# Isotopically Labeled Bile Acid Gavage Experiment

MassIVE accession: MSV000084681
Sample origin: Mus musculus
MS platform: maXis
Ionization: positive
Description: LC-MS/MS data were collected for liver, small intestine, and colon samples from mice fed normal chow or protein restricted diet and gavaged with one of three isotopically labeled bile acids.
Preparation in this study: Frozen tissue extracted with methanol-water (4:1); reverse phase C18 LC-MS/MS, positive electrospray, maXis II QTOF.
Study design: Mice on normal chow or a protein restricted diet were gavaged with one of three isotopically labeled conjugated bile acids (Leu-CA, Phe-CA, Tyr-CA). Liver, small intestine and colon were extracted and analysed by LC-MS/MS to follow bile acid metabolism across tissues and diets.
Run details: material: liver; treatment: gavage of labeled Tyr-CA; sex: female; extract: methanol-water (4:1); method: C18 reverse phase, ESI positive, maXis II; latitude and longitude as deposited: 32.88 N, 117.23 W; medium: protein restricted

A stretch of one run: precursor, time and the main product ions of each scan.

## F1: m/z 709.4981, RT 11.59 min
641.508 100
226.951 53
642.514 47
200.952 16
706.486 14
643.510 13
158.965 13
437.192 10
362.921 10
707.170 9
216.922 8
237.109 8
707.488 8
90.976 8
242.929 7
438.197 7
298.971 6
706.812 6
243.942 6
295.152 5
706.131 5
420.891 5

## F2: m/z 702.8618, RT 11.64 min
226.951 100
158.964 22
362.925 16
294.938 6
430.913 5
90.977 5
227.954 4

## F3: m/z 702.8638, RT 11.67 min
226.952 100
158.964 26
362.926 15
294.941 6
90.976 5
430.914 4
227.955 2

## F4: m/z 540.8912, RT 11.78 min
200.952 100
256.264 24
158.964 21
311.296 19
283.266 11
123.043 11
226.951 10
135.003 10
284.300 9
279.124 7
253.104 7
223.095 7
295.115 7
132.986 7
181.084 6
267.119 6
282.278 6
295.156 6
312.298 6
90.977 5
209.080 5
257.267 5

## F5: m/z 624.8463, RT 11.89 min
622.028 100
226.951 53
216.922 34
158.963 25
200.952 16
623.029 16
90.977 14
218.921 9
123.041 8
540.008 7
558.021 7
477.993 6
352.903 4
147.002 4
288.920 4
251.124 3
621.408 3
457.990 3
285.003 3
285.039 3
294.941 2
179.072 2

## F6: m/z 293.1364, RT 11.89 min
90.976 100
158.965 25
226.951 12
179.069 10
235.092 9
237.108 7
293.136 4
235.132 4
123.078 3
291.156 3

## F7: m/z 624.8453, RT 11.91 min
622.028 100
226.951 78
216.922 51
158.963 40
200.951 17
90.976 15
623.031 14
218.919 10
352.899 10
540.001 8
288.924 6
477.993 5
237.110 5
413.972 4
137.058 4
181.083 3
163.076 3
336.929 3
420.881 3
123.043 3
340.355 3
362.923 3

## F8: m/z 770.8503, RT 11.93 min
226.951 100
158.964 21
362.927 18
430.915 11
90.977 7
294.940 6
227.955 4
200.952 3
298.973 2

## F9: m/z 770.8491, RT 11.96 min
226.951 100
362.926 25
158.963 21
430.914 11
294.940 9
90.977 7
227.955 3
216.922 3
200.952 2

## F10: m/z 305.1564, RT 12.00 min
305.157 100
303.140 12
91.054 11
249.109 11
278.264 5

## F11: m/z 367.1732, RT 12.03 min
324.325 100
237.107 95
121.062 79
162.997 71
90.975 69
160.967 63
347.170 57
291.119 57
175.040 52
209.086 52
307.116 52
367.174 51
123.080 45
307.150 45
181.048 41

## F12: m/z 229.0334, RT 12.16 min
162.992 100
164.991 56
172.988 46
174.986 31
144.982 8
163.995 5
90.977 5
146.980 4
173.991 3
148.086 2
227.035 2
165.993 2

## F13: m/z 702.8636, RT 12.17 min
226.951 100
158.963 28
362.926 16
90.977 7
430.912 6
294.939 5
227.954 4

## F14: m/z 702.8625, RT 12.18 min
226.951 100
158.964 32
362.925 16
90.976 10
280.895 8
288.925 7
282.894 6
200.952 4
227.952 4
210.909 4
348.883 4
220.935 3
291.903 3
430.916 3
262.919 3
238.911 2
278.890 2
306.893 2

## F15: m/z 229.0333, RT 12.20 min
162.992 100
164.991 67
172.988 57
174.986 34
118.967 17
128.963 14
116.952 8
90.976 8
163.996 7
146.980 7
148.085 6
119.968 5
145.953 5
144.980 5
121.966 5
117.960 5
227.035 4
116.974 4
101.965 4
165.992 4
103.954 3
150.953 3
